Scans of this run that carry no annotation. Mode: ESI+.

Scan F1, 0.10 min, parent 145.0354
126.9556	7
122.0194	100
121.9664	41
118.9676	10
104.0089	4
103.9560	4
102.9706	2
97.0076	7
84.9599	11
62.9295	7

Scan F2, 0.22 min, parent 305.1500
265.0240	6
259.1428	5
237.0697	14
237.0293	8
236.9059	8
191.0770	12
169.9858	4
122.9247	100
106.9506	8
90.9768	6

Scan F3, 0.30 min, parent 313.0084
295.0187	32
252.0123	10
222.9839	100
215.9633	30
206.0341	10
197.9521	99
192.0328	56
189.0272	9
188.0240	44
170.0132	12

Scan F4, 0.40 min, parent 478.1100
478.1064	8
454.1208	5
381.1383	6
380.1316	100
259.1114	6
217.2701	5
213.1244	5
151.9839	11
147.0226	11
142.0870	10

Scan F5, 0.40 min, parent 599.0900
467.0472	20
336.0067	4
335.0067	100
331.0073	4
239.9957	3
216.9786	75
205.9729	3
138.1633	3
91.1039	3

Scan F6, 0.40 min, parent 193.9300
193.9303	74
188.9248	100
170.9142	49
152.9033	2
135.0442	36
108.0808	3
58.0656	9

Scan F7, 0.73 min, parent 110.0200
105.0036	6
97.0097	5
96.0094	7
88.0043	14
87.0042	100
77.9990	17
72.9376	2
69.9346	4

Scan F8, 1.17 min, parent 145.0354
126.9559	4
122.0195	100
121.9664	18
118.9676	4
103.9557	3
97.0079	6
84.9599	13
78.9973	3
72.0812	6
62.9296	4

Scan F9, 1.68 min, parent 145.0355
122.0195	100
121.9664	18
118.9679	5
104.0091	2
97.0078	7
84.9600	12
78.9977	3
72.0813	5
62.9299	3

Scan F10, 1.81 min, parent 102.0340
97.0078	79
84.9599	100
79.0181	2
78.9973	20
74.0604	4
71.9523	16
60.9870	9
60.9582	5
60.0449	5
56.9654	18

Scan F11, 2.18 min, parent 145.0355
122.0195	100
121.9665	19
104.0090	3
103.9559	3
102.9705	3
97.0078	7
84.9600	14
78.9974	2
62.9296	3

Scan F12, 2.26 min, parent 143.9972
122.0195	74
121.9664	22
120.9808	3
120.0238	27
116.9723	8
102.9704	15
97.0080	11
84.9600	100
79.0183	9
56.9654	3

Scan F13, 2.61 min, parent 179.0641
179.0639	100
174.9855	7
155.9749	18
140.9520	2
119.0494	9
102.9485	3
91.0544	2
88.0214	2
76.0563	2
56.9653	3

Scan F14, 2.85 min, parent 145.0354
122.0194	100
121.9663	13
104.0085	3
97.0078	6
84.9599	12
62.9295	2

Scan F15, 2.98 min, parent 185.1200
162.0074	11
143.9972	11
114.9565	4
110.1361	3
102.9704	13
94.0796	2
84.9600	100
63.0402	3

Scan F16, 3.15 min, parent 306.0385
306.0384	100
244.0500	3
232.7702	4
217.9874	7
175.9744	5
173.9965	4
123.0624	3
116.9925	36
62.9823	13

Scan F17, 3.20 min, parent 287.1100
283.9276	7
273.0992	13
230.0931	56
186.1024	10
175.8151	6
175.0869	100
137.9352	7
86.8904	8
70.0655	15

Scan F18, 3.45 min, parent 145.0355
145.0356	2
122.0195	100
121.9664	20
104.0090	3
103.9557	2
97.0079	7
84.9600	10
62.9295	4

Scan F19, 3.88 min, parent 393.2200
393.2257	100
375.2141	31
329.7394	4
245.2357	3
243.8360	3
108.8658	3
60.9024	3
56.9261	3

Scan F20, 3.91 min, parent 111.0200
98.0073	12
97.0097	41
89.0021	29
88.9524	4
88.0044	100
87.0042	20
78.9992	3
77.9992	4
70.9583	6
70.9422	9

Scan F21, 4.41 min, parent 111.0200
98.0074	10
97.0098	38
89.0022	28
88.0045	100
87.0043	11
78.9991	3
77.9991	3
70.9583	5
70.9423	3

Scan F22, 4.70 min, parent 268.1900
268.1886	98
254.1053	3
251.1814	4
250.1783	100
225.1593	2
221.9073	12
220.9067	3
220.8842	4
91.9148	3

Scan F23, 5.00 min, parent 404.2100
404.2060	63
345.1874	9
344.1842	100
284.1630	10
251.1973	2
220.1700	10
160.1100	2

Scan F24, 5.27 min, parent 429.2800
429.2821	100
387.2375	6
382.7738	4
62.0475	3
53.9303	3

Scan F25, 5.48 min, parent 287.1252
287.1259	100
263.8912	22
240.8760	8
235.8963	33
225.8865	7
212.8795	6
207.8767	17
145.1016	6
118.9674	14
117.9596	6

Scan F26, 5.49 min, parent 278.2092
278.2091	100
255.8815	70
237.8723	10
217.9033	8
214.8784	5
213.9227	24
199.8922	10
183.9128	10
95.0857	8
57.9355	7

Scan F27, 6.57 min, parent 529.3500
493.9550	7
449.7870	7
298.1650	53
280.1547	100
262.1440	28
244.1335	9
235.1320	12
234.1487	62
216.1405	11
179.9209	7

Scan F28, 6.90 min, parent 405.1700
405.1682	38
379.3305	7
233.1176	45
169.0265	28
133.0650	100
112.9999	9
96.9561	6
83.0496	28
72.9245	6

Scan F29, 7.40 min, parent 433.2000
415.1955	6
360.1708	8
359.1677	100
358.1686	6
293.0329	8
169.0265	31
157.9279	6
112.9999	9
90.9476	6
72.9376	11

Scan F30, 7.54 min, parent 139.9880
139.9880	5
116.9720	100
98.9614	7
74.0968	7
72.9375	2
57.9353	17
56.9653	3

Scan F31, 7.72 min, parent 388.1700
388.1649	56
217.0161	21
207.0119	28
192.9972	15
192.0029	15
191.0012	100
187.0065	30
176.9859	36
172.9909	15
142.9801	38

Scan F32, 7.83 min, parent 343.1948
343.1945	100
264.2671	2
184.0736	10
171.0332	2
156.0203	1
59.9604	1
57.0705	2
56.9652	6
53.9116	1
52.0292	1

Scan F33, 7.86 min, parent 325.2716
325.2715	100
278.8506	2
261.8953	9
233.9002	5
181.1201	14
126.8881	2
116.9720	2

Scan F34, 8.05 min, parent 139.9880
139.9881	6
116.9721	100
98.9614	8
74.0968	6
72.9375	2
57.9354	20

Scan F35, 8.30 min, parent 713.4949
352.1765	73
334.1650	100
316.1555	15
306.1697	22
288.1586	38
270.1495	18
260.1644	36
243.1381	5
242.1542	20
214.1595	4

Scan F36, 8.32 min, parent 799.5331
396.2019	9
378.1911	100
360.1809	44
342.1721	13
332.1857	36
315.1809	8
314.1750	41
296.1648	14
184.0734	43
107.9268	9

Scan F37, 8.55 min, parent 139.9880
139.9880	6
116.9720	100
98.9614	8
74.0967	6
72.9375	2
57.9353	18

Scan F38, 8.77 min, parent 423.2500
377.2191	35
359.2097	100
341.1993	69
189.0057	80
177.0056	38
174.9901	69
173.0111	62
158.9952	29
145.0159	28
116.9719	35

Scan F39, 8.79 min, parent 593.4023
593.4034	100
393.7262	5
387.2589	6
377.3921	5
306.8495	6
253.1048	31
216.2470	6
127.8941	7
73.9203	5

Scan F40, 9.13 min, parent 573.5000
573.4979	100
313.9667	6
87.8688	7
77.0244	5

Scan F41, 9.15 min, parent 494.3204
421.2292	36
366.1713	8
365.1678	100
309.1053	65
253.0429	72
244.8953	6
57.0704	26

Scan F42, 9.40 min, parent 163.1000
163.0981	100
131.9744	32
123.0793	4
122.0716	13
121.0764	4
113.9638	93
105.0337	34
90.9478	9
82.0289	3
72.9375	31

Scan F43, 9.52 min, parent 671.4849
671.4891	13
366.2621	6
337.6613	6
333.2231	8
236.8312	6
176.9398	6
148.8358	6
120.0887	12
119.0857	100
95.0488	6

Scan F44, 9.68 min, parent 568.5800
537.5377	24
487.9685	6
366.0626	6
299.3059	35
282.2781	100
281.2957	33
248.8344	6
203.1535	5
110.9389	6
90.0516	6

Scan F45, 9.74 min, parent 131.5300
117.9598	5
116.9721	6
115.9643	20
98.0074	11
97.0097	39
89.0021	26
88.0044	100
87.0043	3
78.9992	4
62.9295	2

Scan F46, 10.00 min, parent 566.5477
311.3129	4
310.3091	10
309.3270	4
283.2825	5
282.2781	23
281.2954	2
265.2724	12
264.2688	100
252.2691	13
82.0653	2

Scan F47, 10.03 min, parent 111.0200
98.0072	4
97.0097	33
95.0242	2
89.0021	24
88.0044	100
87.0042	20
77.9991	5

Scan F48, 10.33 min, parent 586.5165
586.5219	100
295.8805	3
86.0156	3

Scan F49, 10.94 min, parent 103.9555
101.7517	4
62.9296	100
60.7005	4
60.0813	22
58.1624	4

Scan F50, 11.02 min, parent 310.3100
310.3087	100
279.9937	2
86.0417	2
54.9744	2

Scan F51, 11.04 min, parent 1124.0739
588.5530	12
587.5488	80
560.5223	11
559.5181	100
502.5005	3
380.9837	3
258.7694	2
113.0716	2

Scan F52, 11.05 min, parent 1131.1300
565.5676	27
327.3377	20
311.3132	21
310.3094	91
309.3264	32
299.3059	26
283.2828	23
282.2785	100
281.2951	37
264.2686	20

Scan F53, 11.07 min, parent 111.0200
106.0152	3
98.0073	10
97.0097	42
89.0021	25
88.0044	100
78.9995	3
70.0658	3

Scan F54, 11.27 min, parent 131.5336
121.9662	3
117.9595	4
116.9723	4
115.9642	14
98.0074	10
97.0097	38
89.0022	22
88.0045	100
78.9993	3
62.9295	4

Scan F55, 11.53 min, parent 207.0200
184.0019	11
165.9911	8
156.9908	6
133.9748	24
116.9728	5
115.9642	100

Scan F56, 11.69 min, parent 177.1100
136.0869	18
135.0666	16
89.0599	100

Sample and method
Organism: Mus musculus
Mass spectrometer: Q Exactive
Study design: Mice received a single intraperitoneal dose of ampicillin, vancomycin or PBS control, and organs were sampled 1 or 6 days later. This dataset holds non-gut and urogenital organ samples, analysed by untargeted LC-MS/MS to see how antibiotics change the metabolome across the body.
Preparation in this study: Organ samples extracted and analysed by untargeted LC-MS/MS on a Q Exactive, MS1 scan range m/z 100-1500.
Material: brain
Sex: female
Project: ABX 3D Mouse Plates 22-28
